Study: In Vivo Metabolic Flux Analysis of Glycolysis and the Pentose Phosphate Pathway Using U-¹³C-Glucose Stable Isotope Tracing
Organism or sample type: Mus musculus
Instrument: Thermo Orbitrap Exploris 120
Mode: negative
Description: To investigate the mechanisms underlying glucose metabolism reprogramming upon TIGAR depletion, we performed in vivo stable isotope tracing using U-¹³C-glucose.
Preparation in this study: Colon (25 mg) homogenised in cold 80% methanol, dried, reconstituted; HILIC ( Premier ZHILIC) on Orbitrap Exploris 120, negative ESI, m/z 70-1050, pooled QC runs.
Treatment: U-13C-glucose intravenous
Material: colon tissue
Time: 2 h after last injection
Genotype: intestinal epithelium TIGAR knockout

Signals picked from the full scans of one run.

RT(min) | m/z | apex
3.12 | 89.0244 | 3.2e6
3.13 | 116.9286 | 5.4e6
3.13 | 189.0405 | 2.4e6
3.14 | 116.9286 | 5.1e6
3.16 | 235.9737 | 5.8e6
3.16 | 201.0255 | 4.2e6
3.18 | 343.0724 | 2.3e6
3.20 | 114.0561 | 3.9e6
3.20 | 296.0082 | 2.4e6
3.21 | 350.1092 | 2.7e6
3.21 | 242.9269 | 2.6e6
3.21 | 114.0561 | 5.0e6
3.21 | 89.0244 | 3.5e6
3.22 | 189.0405 | 3.8e6
3.27 | 116.9286 | 5.2e6
3.28 | 180.0666 | 6.1e6
3.32 | 201.0255 | 4.1e6
3.33 | 116.9286 | 5.2e6
3.35 | 89.0244 | 2.7e6
3.38 | 134.8948 | 2.5e7
3.38 | 168.8362 | 2.6e6
3.39 | 135.8948 | 4.7e6
3.39 | 170.8332 | 4.0e6
3.39 | 130.8892 | 3.2e6
3.39 | 163.8403 | 8.0e7
3.39 | 134.8947 | 3.6e7
3.39 | 136.8917 | 1.0e7
3.40 | 168.8320 | 1.0e7
3.40 | 164.8390 | 8.1e7
3.40 | 165.8373 | 7.3e7
3.40 | 136.8917 | 1.1e7
3.40 | 202.0788 | 2.7e6
3.40 | 180.8595 | 2.4e6
3.42 | 164.8390 | 7.9e7
3.42 | 163.8403 | 7.4e7
3.42 | 162.8425 | 6.3e7
3.42 | 167.8344 | 2.6e7
3.42 | 130.8893 | 9.0e6
3.44 | 134.8947 | 3.1e7
3.44 | 130.8893 | 9.9e6
3.44 | 132.8864 | 3.5e6
3.44 | 128.0354 | 2.8e6
3.46 | 164.8390 | 5.7e7
3.46 | 89.0244 | 3.4e6
3.48 | 135.8948 | 2.2e6
3.49 | 89.0244 | 4.7e6
3.50 | 164.8390 | 6.7e7
3.50 | 130.8893 | 1.0e7
3.50 | 128.8922 | 9.4e6
3.50 | 136.8917 | 8.3e6
3.52 | 128.8922 | 8.9e6
3.52 | 92.9280 | 2.3e6
3.53 | 164.8390 | 8.1e7
3.53 | 163.8403 | 7.4e7
3.53 | 162.8425 | 6.0e7
3.53 | 167.8344 | 2.5e7
3.53 | 136.8917 | 1.1e7
3.53 | 168.8320 | 1.1e7
3.53 | 134.8947 | 3.4e7
3.53 | 135.8948 | 3.7e6
3.54 | 169.8314 | 2.8e6
3.58 | 89.0244 | 4.3e6
3.61 | 201.0255 | 4.0e6
3.63 | 201.0255 | 4.0e6
3.63 | 235.9737 | 4.8e6
3.63 | 116.9286 | 2.7e6
3.66 | 156.9908 | 4.5e6
3.66 | 89.0244 | 4.4e6
3.68 | 89.0244 | 3.1e6
3.69 | 89.0244 | 2.4e6
3.70 | 156.9908 | 9.3e7
3.70 | 352.9448 | 4.7e7
3.70 | 450.9218 | 3.0e7
3.70 | 254.9679 | 1.9e7
3.70 | 548.8989 | 1.6e7
3.70 | 157.9942 | 4.2e6
3.70 | 940.8064 | 2.3e6
3.71 | 646.8758 | 1.7e7
3.71 | 744.8529 | 9.8e6
3.71 | 842.8297 | 5.4e6
3.79 | 201.0255 | 3.6e6
3.81 | 201.0255 | 3.8e6
3.81 | 89.0244 | 2.9e6
3.82 | 89.0244 | 3.1e6
3.89 | 89.0244 | 3.3e6
3.91 | 89.0244 | 3.8e6
3.93 | 89.0244 | 4.8e6
3.93 | 201.0255 | 3.9e6
3.94 | 89.0244 | 4.9e6
3.97 | 167.0210 | 2.1e7
3.97 | 234.9758 | 3.5e6
3.99 | 201.0255 | 3.7e6
3.99 | 124.0074 | 1.9e7
4.00 | 286.9779 | 3.3e6
4.00 | 167.0210 | 4.3e7
4.01 | 292.0358 | 4.2e6
4.01 | 266.9463 | 4.3e6
4.02 | 145.0143 | 7.9e6
4.02 | 244.9395 | 2.9e6
4.02 | 226.9289 | 2.7e6
4.03 | 125.0106 | 5.0e6
4.03 | 134.8947 | 2.4e6
4.03 | 749.0806 | 2.6e6
4.04 | 88.0404 | 1.1e7
4.04 | 499.0514 | 6.1e6
4.04 | 374.0366 | 3.3e6
4.04 | 124.0074 | 3.2e8
4.04 | 249.0220 | 1.1e7
4.04 | 125.0068 | 2.5e6
4.05 | 88.0404 | 2.4e7
4.05 | 124.0074 | 3.1e8
4.05 | 88.0404 | 3.1e7
4.05 | 79.9573 | 9.4e6
4.07 | 88.0404 | 5.4e7
4.07 | 130.0622 | 3.6e6
4.08 | 88.0404 | 5.2e7
4.08 | 91.0504 | 3.5e6
4.08 | 124.0074 | 1.3e8
4.08 | 112.0517 | 3.4e6
4.09 | 88.0404 | 4.2e7
4.10 | 277.0588 | 2.5e6
4.11 | 116.9286 | 2.5e6
4.11 | 88.0404 | 9.6e6
4.12 | 118.0509 | 2.9e6
4.12 | 170.0434 | 2.6e6
4.14 | 142.0202 | 1.0e7
4.15 | 118.0510 | 4.0e6
4.15 | 1043.0499 | 3.9e6
4.15 | 283.0286 | 2.4e6
4.16 | 141.0169 | 3.2e8
4.16 | 223.0200 | 1.0e8
4.16 | 305.0231 | 2.1e8
4.16 | 387.0261 | 1.9e8
4.16 | 551.0322 | 1.5e8
4.16 | 469.0291 | 1.4e8
4.16 | 633.0351 | 1.2e8
4.16 | 715.0383 | 9.1e7
4.16 | 797.0414 | 3.6e7
4.16 | 879.0444 | 2.1e7
4.16 | 961.0472 | 1.1e7
4.16 | 70.3376 | 6.0e6
4.16 | 79.4492 | 4.5e6
4.16 | 200.0540 | 3.9e6
4.17 | 202.0788 | 8.1e6
4.17 | 203.0866 | 3.9e6
4.18 | 141.0169 | 3.0e8
4.18 | 1002.0488 | 2.3e6
4.18 | 635.0402 | 5.6e6
4.18 | 481.9827 | 5.5e6
4.18 | 118.0510 | 4.3e6
4.19 | 447.0347 | 2.8e6
4.24 | 141.0169 | 8.9e7
4.24 | 682.0339 | 5.6e6
4.24 | 764.0369 | 4.4e6
4.25 | 436.0247 | 7.6e6
4.25 | 600.0309 | 7.2e6
4.25 | 354.0216 | 7.2e6
4.25 | 518.0278 | 6.4e6
4.25 | 272.0186 | 3.3e6
4.25 | 108.0125 | 1.4e7
4.25 | 190.0155 | 1.1e7
4.26 | 239.0142 | 2.8e6
4.27 | 201.0255 | 4.2e6
4.28 | 108.0126 | 2.6e6
4.30 | 135.0299 | 4.7e6
4.30 | 89.0244 | 2.3e6
4.32 | 141.0169 | 1.9e7
4.34 | 116.9286 | 3.8e6
4.34 | 89.0244 | 2.5e6
4.35 | 135.0299 | 7.9e6
4.37 | 141.0170 | 9.7e6
4.39 | 116.9286 | 6.9e6
4.40 | 175.0248 | 2.5e6
4.41 | 194.9059 | 2.9e6
4.42 | 141.0170 | 7.3e6
4.43 | 235.9737 | 5.8e6
4.43 | 115.0037 | 2.6e6
4.44 | 201.0255 | 4.8e6
4.44 | 234.9758 | 4.1e6
4.45 | 135.0299 | 5.7e6
4.46 | 115.0037 | 1.5e7
4.47 | 71.0138 | 5.9e6
4.48 | 74.0247 | 5.3e6
4.49 | 145.0619 | 4.1e6
4.50 | 115.0037 | 7.4e7
4.50 | 71.0138 | 1.2e7
4.50 | 87.0087 | 1.1e7
4.50 | 181.0449 | 3.1e6
4.51 | 245.0432 | 1.7e7
4.51 | 175.0247 | 3.7e8
4.51 | 176.0281 | 2.7e7
4.51 | 373.0387 | 2.8e6
4.51 | 113.0245 | 2.7e6
4.51 | 202.0788 | 3.0e6
4.52 | 146.0652 | 3.2e6
4.53 | 127.0513 | 4.5e6
4.54 | 145.0619 | 2.1e7
4.55 | 313.1130 | 6.5e6
4.55 | 314.1163 | 2.4e6
4.56 | 135.0299 | 2.2e6
4.58 | 116.9286 | 2.8e6
4.58 | 141.0170 | 2.6e6
4.59 | 201.0255 | 4.1e6
4.60 | 141.0169 | 2.6e6
4.60 | 325.1141 | 2.7e6
4.60 | 135.0299 | 4.1e6
4.60 | 165.0404 | 2.6e6
4.63 | 242.0799 | 1.2e8
4.63 | 316.1167 | 4.1e7
4.63 | 573.2195 | 6.1e6
4.63 | 830.3223 | 4.1e6
4.63 | 131.0462 | 3.1e6
4.64 | 165.0405 | 3.8e6
4.65 | 131.0462 | 3.1e6
4.65 | 104.0353 | 6.6e6
4.66 | 361.1381 | 3.8e6
4.66 | 74.0247 | 2.6e6
4.67 | 231.0599 | 3.7e6
4.69 | 116.9286 | 2.4e6
4.74 | 116.9286 | 6.2e6
4.74 | 99.0087 | 4.3e6
4.74 | 191.0197 | 4.2e6
4.74 | 135.0299 | 3.4e6
4.74 | 308.0988 | 3.4e7
4.74 | 87.0087 | 3.1e7
4.74 | 309.1021 | 1.4e7
4.74 | 311.1088 | 9.5e6
4.74 | 310.1055 | 9.2e6
4.74 | 181.0603 | 5.4e6
4.74 | 312.1122 | 4.0e6
4.74 | 314.1189 | 3.4e6
4.74 | 165.0405 | 3.4e6
4.74 | 170.0459 | 3.2e6
4.74 | 119.0350 | 2.2e6
4.75 | 101.0244 | 4.1e6
4.75 | 117.0194 | 5.7e6
4.75 | 74.0247 | 4.1e6
4.75 | 290.0882 | 3.2e6
4.75 | 124.0074 | 3.1e6
4.75 | 83.0138 | 3.0e6
4.76 | 179.0561 | 4.6e8
4.76 | 239.0772 | 5.2e7
4.76 | 161.0456 | 5.1e7
4.76 | 180.0595 | 3.1e7
4.76 | 129.0194 | 1.6e7
4.76 | 215.0328 | 1.3e7
4.76 | 104.0353 | 1.1e7
4.76 | 214.0486 | 1.1e7
4.76 | 116.9286 | 8.4e6
4.76 | 99.0088 | 6.8e6
4.76 | 101.0244 | 5.8e6
4.76 | 89.0244 | 4.4e6
4.76 | 111.0088 | 4.2e6
4.76 | 159.0299 | 3.8e6
4.76 | 177.0405 | 3.6e6
4.76 | 131.0462 | 2.3e6
4.76 | 202.0788 | 3.8e6
4.76 | 295.9948 | 3.6e6
4.76 | 75.0088 | 2.6e6
4.76 | 125.0245 | 2.5e6
4.76 | 141.0190 | 2.4e6
4.76 | 203.0867 | 2.2e6
4.77 | 85.0295 | 5.3e6
4.77 | 71.0138 | 4.1e6
4.77 | 147.0299 | 3.1e7
4.77 | 191.0197 | 6.3e6
4.78 | 87.0087 | 2.4e7
4.79 | 116.9286 | 7.1e6
4.79 | 201.0255 | 4.7e6
4.82 | 235.9737 | 5.9e6
4.84 | 116.9286 | 5.3e6
4.88 | 201.0255 | 4.5e6
4.88 | 239.0772 | 3.1e6
4.90 | 235.9737 | 6.1e6
4.90 | 116.9286 | 5.6e6
4.91 | 194.9059 | 3.4e6
4.92 | 116.9286 | 5.6e6
4.96 | 572.0801 | 5.3e6
4.96 | 116.9286 | 5.0e6
4.98 | 116.9286 | 6.2e6
5.02 | 116.9286 | 6.5e6
5.02 | 194.9059 | 4.4e6
5.05 | 521.9987 | 2.7e6
5.06 | 214.0486 | 1.0e8
5.06 | 701.0778 | 1.1e7
5.06 | 313.9739 | 8.5e6
5.06 | 215.0519 | 5.7e6
5.06 | 140.0118 | 2.6e6
5.07 | 116.9286 | 3.7e6
5.08 | 324.0937 | 2.5e6
5.10 | 194.9059 | 5.0e6
5.10 | 116.9286 | 7.0e6
5.11 | 116.9286 | 6.6e6
5.14 | 116.9286 | 6.1e6
5.15 | 235.9737 | 6.9e6
5.15 | 234.9758 | 4.6e6
5.17 | 116.9286 | 5.9e6
5.20 | 362.9939 | 2.8e6
5.21 | 406.0017 | 8.3e6
5.21 | 325.9909 | 5.6e6
5.21 | 306.0765 | 1.5e8
5.21 | 272.0888 | 7.9e6
5.21 | 664.1175 | 6.8e6
5.21 | 288.0660 | 3.9e6
5.21 | 309.0867 | 3.7e6
5.21 | 361.9962 | 2.5e6
5.21 | 254.0783 | 2.4e6
5.21 | 267.0722 | 5.8e6
5.21 | 191.0197 | 3.3e6
5.23 | 653.1395 | 1.3e7
5.24 | 346.0557 | 4.4e7
5.24 | 445.9810 | 8.1e6
5.24 | 318.0765 | 7.8e6
5.24 | 693.1188 | 4.3e6
5.25 | 194.9058 | 3.8e6
5.27 | 116.9286 | 3.0e6
5.28 | 403.5556 | 3.0e6
5.29 | 540.0539 | 1.9e7
5.29 | 662.1019 | 9.7e6
5.29 | 110.9853 | 5.7e6
5.30 | 78.9590 | 2.0e7
5.30 | 210.9105 | 8.4e6
5.30 | 774.0945 | 3.7e6
5.30 | 178.8843 | 7.1e6
5.31 | 196.8949 | 2.4e7
5.31 | 78.9591 | 2.2e7
5.31 | 110.9853 | 1.1e7
5.31 | 102.0560 | 1.0e7
5.31 | 148.0522 | 5.4e6
5.31 | 100.9336 | 2.7e6
5.31 | 197.8950 | 2.7e6
5.31 | 191.0197 | 7.5e6
5.32 | 78.9590 | 2.2e7
5.32 | 146.0459 | 1.6e8
5.32 | 128.0354 | 3.8e7
5.32 | 102.0561 | 2.5e7
5.33 | 183.9707 | 5.8e6
5.33 | 103.0594 | 4.5e6
5.33 | 149.0559 | 3.5e6
5.33 | 111.0088 | 3.5e6
5.34 | 88.0404 | 3.0e6
5.34 | 273.0381 | 5.8e8
5.34 | 547.0834 | 6.4e7
5.34 | 191.0197 | 9.8e6
5.34 | 147.0493 | 8.4e6
5.34 | 370.9688 | 4.4e6
5.34 | 111.0088 | 3.6e6
5.35 | 372.9632 | 8.1e7
5.35 | 202.0788 | 4.6e6
5.35 | 203.0866 | 2.5e6
5.36 | 132.0302 | 2.0e7
5.36 | 248.9689 | 4.0e6
5.36 | 247.9711 | 3.2e6
5.37 | 88.0404 | 5.1e6
5.37 | 133.0336 | 3.8e6
5.37 | 100.9336 | 2.6e6
5.38 | 261.0728 | 2.5e6
5.39 | 132.0303 | 2.2e7
5.40 | 116.9285 | 3.8e6
5.42 | 224.0234 | 5.2e6
5.42 | 116.9285 | 4.4e6
5.42 | 124.0074 | 3.4e6
5.44 | 323.0286 | 1.3e7
5.44 | 422.9539 | 3.4e6
5.45 | 259.0129 | 5.7e6
5.48 | 174.0408 | 2.0e7
5.48 | 273.9661 | 3.7e6
5.48 | 130.0510 | 2.3e6
5.48 | 114.0197 | 2.2e6
5.49 | 116.9286 | 5.2e6
5.51 | 116.9285 | 6.1e6
5.51 | 194.9058 | 5.7e6
5.52 | 116.9286 | 5.7e6
5.53 | 101.0244 | 2.6e6
5.54 | 216.8538 | 2.5e6
5.54 | 196.8948 | 6.6e6
5.54 | 78.9590 | 6.0e6
5.55 | 117.0193 | 1.8e7
5.55 | 558.0644 | 2.9e6
5.55 | 270.9317 | 4.6e7
5.55 | 73.0295 | 1.3e7
5.55 | 609.0842 | 1.0e7
5.55 | 273.9418 | 6.2e6
5.55 | 612.0942 | 5.7e6
5.55 | 271.9318 | 4.1e6
5.55 | 611.0908 | 3.3e6
5.55 | 178.8842 | 2.9e6
5.55 | 268.9372 | 2.3e6
5.56 | 606.0743 | 4.3e7
5.56 | 171.0064 | 2.5e7
5.56 | 196.8949 | 9.3e6
5.56 | 343.0200 | 8.5e6
5.56 | 174.0164 | 3.5e6
5.56 | 346.0301 | 2.3e6
5.56 | 229.0119 | 4.8e6
5.56 | 118.0227 | 4.5e6
5.57 | 117.0194 | 2.8e7
5.57 | 73.0295 | 1.5e7
5.57 | 96.9696 | 8.4e6
5.57 | 328.9372 | 2.6e6
